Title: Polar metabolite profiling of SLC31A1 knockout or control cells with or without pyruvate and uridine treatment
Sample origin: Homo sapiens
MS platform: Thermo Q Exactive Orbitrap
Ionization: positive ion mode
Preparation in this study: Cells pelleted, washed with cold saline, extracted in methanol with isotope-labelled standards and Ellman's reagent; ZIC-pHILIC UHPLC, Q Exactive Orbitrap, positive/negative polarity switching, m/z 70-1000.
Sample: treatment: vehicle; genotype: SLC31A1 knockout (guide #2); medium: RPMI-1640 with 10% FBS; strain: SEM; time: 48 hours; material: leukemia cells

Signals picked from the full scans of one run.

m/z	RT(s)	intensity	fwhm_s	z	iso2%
264.159	102	2.4e5	27	-	-
239.128	102	2.2e5	28	-	-
384.294	102	1.5e5	16	-	-
310.222	102	1.4e5	13	-	-
269.138	102	1.0e5	22	-	-
78.173	102	9.2e4	22	-	-
749.613	102	8.8e4	57	-	-
209.154	104	2.0e5	41	-	-
192.138	104	1.9e5	16	-	-
482.323	104	1.9e5	13	-	-
279.180	104	1.5e5	16	-	-
101.060	104	1.3e5	18	-	-
167.107	104	1.1e5	36	-	-
466.328	104	7.9e4	7	-	-
78.174	105	3.9e5	25	-	-
296.131	105	3.4e5	42	-	-
123.080	105	1.5e5	46	-	-
193.159	105	1.3e5	47	-	-
622.403	105	1.2e5	19	-	-
370.278	105	9.7e4	19	-	-
330.336	105	8.4e4	13	-	-
312.114	105	8.3e4	67	-	-
517.330	105	5.5e4	9	-	-
295.210	107	1.8e5	31	-	-
358.367	107	1.8e5	30	-	-
78.285	107	1.6e5	18	-	-
508.375	107	1.5e5	13	-	-
207.159	107	1.5e5	31	-	-
137.096	107	9.7e4	12	-	-
748.606	108	2.9e5	52	-	-
510.391	108	2.0e5	10	-	-
676.541	108	1.9e5	21	-	-
177.074	108	1.7e5	30	-	-
760.504	108	1.6e5	22	-	-
628.534	108	1.3e5	19	-	-
272.222	108	9.1e4	19	-	-
629.546	108	7.9e4	9	-	-
721.502	108	7.0e4	19	-	-
758.590	110	1.1e5	13	-	-
307.110	110	6.8e4	21	-	-
841.640	111	1.5e5	41	-	-
802.623	111	1.4e5	48	-	-
777.553	111	1.0e5	22	-	-
890.655	111	7.8e4	25	-	-
780.582	113	3.2e5	46	-	-
476.305	113	3.0e5	12	-	-
731.601	113	2.6e5	36	-	-
87.734	113	2.3e5	27	-	-
721.587	113	1.9e5	43	1	-
799.632	113	1.8e5	41	-	-
90.177	113	1.3e5	13	-	-
306.125	113	1.2e5	18	-	-
608.388	113	1.1e5	25	-	-
728.553	113	1.1e5	40	-	-
274.274	113	1.0e5	61	-	-
424.026	113	8.8e4	28	-	-
733.583	113	8.8e4	15	-	-
81.618	113	8.3e4	22	-	-
482.360	113	8.0e4	10	-	-
155.107	113	8.0e4	61	-	-
892.671	113	7.3e4	40	-	-
743.574	113	7.1e4	7	-	-
272.186	113	6.2e4	30	-	-
881.585	113	5.3e4	7	-	-
288.253	113	5.2e4	9	-	-
432.279	114	2.7e5	27	-	-
520.332	114	1.7e5	10	-	-
501.114	114	1.5e5	22	-	-
211.169	114	1.2e5	45	-	-
755.567	114	1.1e5	50	-	-
731.572	114	1.1e5	43	-	-
278.094	114	1.0e5	33	-	-
292.110	114	8.0e4	7	-	-
181.159	114	7.5e4	31	-	-
281.195	114	7.0e4	6	-	-
812.669	114	6.9e4	30	-	-
153.091	114	6.7e4	96	-	-
444.378	114	6.7e4	107	-	-
203.062	114	5.5e4	22	-	-
526.432	114	5.0e4	10	-	-
90.514	114	4.9e4	15	-	-
280.136	116	3.4e5	45	1	-
842.653	116	1.6e5	48	-	-
114.037	116	8.6e4	37	-	-
270.103	116	6.9e4	34	-	-
378.986	117	1.8e5	19	-	-
487.099	117	1.5e5	33	-	-
468.973	117	8.9e4	28	-	-
310.110	117	8.1e4	93	-	-
811.663	119	1.7e5	43	-	-
285.094	119	1.1e5	102	-	-
241.170	119	7.7e4	24	-	-
354.248	119	5.6e4	10	-	-
816.639	120	3.0e5	57	-	-
775.633	120	2.5e5	49	1	-
84.507	120	2.1e5	27	-	-
356.013	120	1.9e5	21	-	-
473.082	120	1.8e5	33	-	-
91.054	120	1.2e5	42	-	-
648.626	120	9.0e4	40	-	-
843.657	120	7.9e4	49	-	-
868.670	120	7.6e4	30	-	-
321.018	120	6.0e4	10	-	-
250.063	122	1.9e5	24	-	-
165.113	122	1.3e5	102	-	-
200.165	122	8.0e4	70	-	-
254.211	122	7.0e4	21	-	-
171.186	122	6.9e4	19	-	-
258.170	122	6.6e4	28	-	-
255.159	122	6.4e4	25	-	-
517.330	122	6.0e4	16	-	-
803.629	122	5.7e4	9	-	-
352.131	123	2.2e5	37	-	-
163.133	123	1.5e5	37	-	-
195.138	123	8.3e4	28	-	-
403.123	123	6.9e4	34	-	-
189.069	123	6.5e4	12	-	-
191.143	123	5.5e4	15	-	-
220.133	123	5.2e4	22	-	-
870.988	125	7.0e4	21	-	-
227.164	125	5.1e4	15	-	-
198.185	126	2.2e5	27	-	-
380.163	126	1.9e5	36	-	-
180.175	126	1.4e5	30	-	-
216.196	126	1.0e5	24	-	-
227.212	126	9.6e4	88	-	-
163.148	126	9.3e4	34	-	-
605.549	126	8.5e4	31	-	-
432.309	126	7.1e4	19	-	-
137.096	126	5.7e4	13	-	-
234.149	126	5.3e4	9	-	-
330.336	126	4.9e4	10	-	-
357.087	128	2.8e5	42	-	-
237.170	128	2.3e5	34	-	-
309.126	128	2.1e5	24	-	-
180.102	128	2.1e5	24	-	-
380.036	128	1.5e5	24	-	-
302.243	128	9.7e4	25	-	-
972.726	128	8.3e4	28	-	-
270.170	128	7.1e4	33	-	-
209.092	128	7.0e4	15	-	-
236.047	129	1.7e5	19	-	-
210.170	129	7.2e4	17	-	-
238.044	129	6.9e4	7	-	-
211.133	129	5.7e4	16	-	-
252.098	129	5.2e4	15	-	-
894.685	129	4.0e4	12	-	-
193.144	131	3.2e5	16	-	-
388.253	131	3.2e5	27	1	-
343.294	131	1.4e5	15	-	-
517.121	131	1.1e5	22	-	-
451.062	131	1.1e5	17	-	-
208.170	131	1.1e5	36	-	-
183.102	131	8.4e4	33	-	-
450.320	131	8.1e4	27	-	-
800.645	131	7.3e4	21	-	-
230.175	132	2.5e5	14	-	-
122.096	132	2.4e5	43	-	-
516.008	132	1.3e5	17	-	-
198.113	132	8.9e4	48	-	-
193.134	132	6.6e4	24	-	-
146.118	132	5.4e4	9	-	-
427.094	134	2.4e5	14	-	-
206.092	134	1.4e5	18	-	-
156.138	134	1.0e5	60	-	-
223.154	134	8.9e4	27	-	-
164.074	134	8.1e4	15	-	-
327.200	134	7.2e4	19	-	-
184.170	134	6.7e4	6	-	-
242.175	134	6.6e4	39	-	-
268.960	134	6.1e4	7	-	-
208.112	134	5.4e4	9	-	-
165.102	134	5.3e4	7	-	-
283.175	135	3.0e5	15	-	-
393.158	135	2.1e5	37	-	-
215.978	135	1.6e5	12	-	-
166.050	135	1.5e5	15	-	-
202.086	135	7.6e4	24	-	-
219.113	135	7.6e4	18	-	-
156.081	135	7.6e4	23	-	-
251.175	135	7.5e4	15	-	-
370.045	135	7.4e4	56	-	-
485.083	135	7.1e4	9	-	-
400.242	135	5.8e4	11	-	-
139.075	135	5.6e4	22	-	-
846.659	135	5.5e4	18	-	-
151.087	137	2.4e5	27	-	-
817.644	137	1.2e5	58	-	-
313.967	137	8.2e4	20	-	-
158.118	137	6.9e4	54	-	-
219.057	137	6.4e4	51	-	-
803.629	137	5.3e4	12	-	-
198.149	138	3.1e5	11	-	-
174.149	138	1.7e5	21	-	-
227.103	138	1.2e5	64	-	-
338.097	138	1.1e5	27	-	-
216.159	138	9.0e4	21	-	-
152.107	138	8.4e4	30	-	-
353.116	138	8.3e4	6	-	-
137.060	138	6.0e4	23	-	-
196.097	140	2.4e5	23	-	-
528.180	140	2.2e5	8	-	-
461.009	140	1.9e5	24	-	-
439.026	140	1.7e5	24	-	-
133.076	140	1.5e5	20	-	-
398.046	140	1.5e5	32	-	-
365.007	140	1.5e5	12	-	-
409.030	140	1.5e5	11	-	-
446.991	140	1.4e5	11	-	-
369.037	140	1.4e5	17	-	-
220.072	140	1.1e5	23	-	-
367.004	140	1.1e5	12	-	-
261.087	140	1.0e5	26	-	-
211.108	140	9.2e4	23	-	-
336.064	140	8.9e4	9	-	-
213.098	140	8.8e4	87	-	-
136.076	140	8.6e4	35	-	-
361.049	140	8.6e4	18	-	-
283.072	140	7.0e4	23	-	-
209.138	140	6.4e4	30	-	-
186.113	140	5.7e4	44	-	-
394.068	141	1.3e5	21	-	-
568.990	141	1.0e5	30	-	-
178.097	141	1.0e5	29	-	-
266.113	141	9.9e4	64	-	-
423.150	141	9.4e4	35	-	-
355.171	141	9.2e4	20	-	-
462.966	141	8.5e4	15	-	-
870.686	141	8.5e4	48	-	-
343.038	141	7.5e4	35	-	-
470.067	141	5.9e4	12	-	-
341.169	143	5.4e4	30	-	-
177.112	144	1.1e5	35	-	-
437.046	144	9.1e4	23	-	-
181.097	144	6.4e4	29	-	-
174.112	144	4.7e4	20	-	-
208.016	146	2.3e5	18	-	-
210.013	146	8.1e4	17	-	-
161.165	146	6.1e4	72	-	-
90.091	146	4.2e4	35	-	-
222.052	147	5.8e4	15	-	-
290.269	147	5.1e4	89	-	-
212.149	149	3.1e5	24	-	-
167.074	149	1.5e5	27	-	-
405.139	149	1.1e5	41	-	-
172.097	149	9.2e4	48	-	-
341.140	149	9.2e4	11	-	-
136.112	149	7.6e4	62	-	-
184.133	149	7.3e4	27	-	-
249.087	149	6.9e4	27	-	-
128.143	149	6.5e4	102	-	-
478.090	149	6.4e4	42	-	-
167.024	149	6.3e4	27	-	-
274.201	149	5.4e4	14	-	-
214.107	150	3.5e5	29	-	-
216.123	150	3.0e5	32	-	-
120.068	150	2.7e5	18	-	-
136.063	150	2.6e5	20	-	-
199.097	150	2.6e5	32	-	-
355.112	150	1.6e5	24	-	-
294.054	150	1.5e5	26	-	-
168.079	150	1.5e5	32	-	-
208.108	150	1.5e5	27	-	-
133.086	150	1.2e5	27	-	-
241.082	150	1.1e5	26	-	-
373.061	150	8.0e4	48	-	-
124.076	150	7.8e4	30	-	-
322.102	150	6.7e4	44	-	-
148.087	150	6.7e4	38	-	-
371.107	150	6.5e4	24	-	-
209.092	150	6.2e4	56	-	-
586.122	150	4.7e4	17	-	-
173.128	150	4.6e4	12	-	-
169.133	152	1.4e5	24	-	-
352.084	152	1.2e5	17	-	-
234.077	152	1.1e5	39	-	-
181.026	152	8.0e4	23	-	-
194.085	152	6.0e4	35	-	-
193.134	152	6.0e4	76	-	-
142.086	152	5.6e4	66	-	-
111.092	152	5.1e4	45	-	-
160.076	152	4.9e4	21	-	-
283.030	153	2.9e5	27	-	-
347.079	153	2.8e5	30	-	-
211.045	155	1.4e5	30	-	-
217.107	155	6.9e4	36	-	-
761.985	155	6.8e4	32	-	-
221.092	155	4.5e4	38	-	-
206.139	155	3.7e4	27	-	-
376.058	156	9.2e4	32	-	-
279.097	158	4.2e5	38	1	-
130.086	158	2.1e5	41	-	-
388.056	158	2.1e5	24	-	-
421.134	158	1.3e5	27	-	-
89.060	158	9.7e4	38	-	-
129.102	158	8.4e4	104	-	-
385.069	158	6.8e4	39	-	-
86.060	158	6.6e4	63	-	-
179.081	158	5.8e4	38	-	-
425.074	158	5.2e4	15	-	-
450.095	158	5.1e4	9	-	-
537.021	158	4.6e4	26	-	-
143.118	158	4.6e4	23	-	-
268.960	159	1.3e5	30	-	-
228.087	159	8.5e4	39	-	-
183.113	159	6.5e4	26	-	-
314.180	159	5.7e4	8	-	-
175.054	159	4.9e4	20	-	-
287.123	159	4.2e4	8	-	-
212.055	161	1.4e5	49	-	-
283.092	161	8.4e4	40	-	-
156.102	161	5.2e4	21	-	-
150.074	162	3.3e5	60	-	-
170.045	162	2.3e5	41	-	-
298.096	162	1.7e5	24	-	-
197.092	162	1.7e5	48	-	-
299.086	162	1.2e5	29	-	-
475.073	162	1.2e5	21	-	-
355.063	162	1.2e5	26	-	-
229.154	162	9.6e4	51	-	-
227.066	162	8.3e4	35	-	-
152.082	162	7.6e4	17	-	-
229.070	162	7.4e4	49	-	-
265.070	162	7.4e4	26	-	-
341.042	162	7.2e4	26	-	-
721.502	162	6.8e4	61	-	-
100.076	162	5.6e4	35	-	-
116.071	162	5.2e4	21	-	-
270.103	162	5.0e4	15	-	-
154.044	162	4.9e4	38	-	-
155.118	162	4.4e4	9	-	-
348.082	162	4.3e4	18	-	-
185.129	162	4.2e4	8	-	-
554.104	164	1.3e5	26	-	-
267.097	164	8.6e4	54	-	-
349.109	164	5.3e4	21	-	-
157.134	164	4.3e4	27	-	-
203.062	164	4.0e4	15	-	-
332.330	165	1.7e5	45	1	-
197.045	165	6.9e4	23	-	-
213.160	165	6.9e4	110	-	-
151.050	165	6.0e4	30	-	-
425.137	165	4.6e4	24	-	-
206.066	165	3.8e4	12	-	-
128.051	167	2.0e5	14	-	-
118.050	167	9.5e4	18	-	-
162.103	167	9.4e4	33	-	-
166.090	167	8.6e4	34	-	-
419.015	167	7.7e4	33	-	-
134.081	168	2.1e5	23	-	-
208.154	168	1.9e5	29	-	-
278.074	168	1.5e5	20	-	-
278.113	168	1.5e5	38	-	-
167.094	168	1.2e5	15	-	-
188.055	168	1.1e5	29	-	-
524.097	168	1.0e5	49	-	-
260.185	168	7.1e4	48	-	-
248.077	168	6.4e4	20	-	-
131.060	168	5.5e4	11	-	-
103.955	168	5.5e4	21	-	-
391.074	168	4.8e4	17	-	-
664.454	168	3.9e4	14	-	-
250.118	170	1.7e5	60	-	-
273.060	170	1.7e5	20	-	-
339.081	170	1.0e5	40	-	-
166.105	170	8.9e4	11	-	-
90.055	170	6.6e4	34	-	-
168.102	170	4.3e4	33	-	-
124.039	170	4.1e4	9	-	-
295.091	171	8.5e4	60	-	-
171.065	171	8.1e4	21	-	-
216.050	171	6.5e4	18	-	-
369.091	171	5.9e4	42	-	-
138.074	171	5.1e4	9	-	-
207.017	171	3.7e4	17	-	-
196.060	173	2.2e5	40	-	-
271.092	173	2.0e5	31	-	-
268.129	173	1.7e5	37	-	-
141.055	173	1.2e5	22	-	-
198.076	173	1.1e5	37	-	-
157.170	173	8.4e4	51	-	-
500.875	173	5.3e4	18	-	-
681.476	173	5.1e4	55	-	-
218.081	173	4.3e4	9	-	-
180.066	173	3.6e4	11	-	-
123.040	174	5.4e4	43	-	-
141.066	176	2.8e5	28	-	-
120.065	176	1.9e5	69	-	-
188.128	176	1.2e5	30	-	-
202.180	176	1.0e5	37	-	-
182.092	176	7.1e4	43	-	-
258.097	176	4.9e4	19	-	-
360.179	176	4.8e4	9	-	-
217.064	176	4.7e4	12	-	-
75.055	176	4.5e4	41	-	-
166.086	176	3.9e4	29	-	-
498.879	177	2.3e5	27	-	-
170.118	177	2.2e5	39	-	-
185.045	177	1.4e5	22	-	-
253.082	177	1.4e5	24	-	-
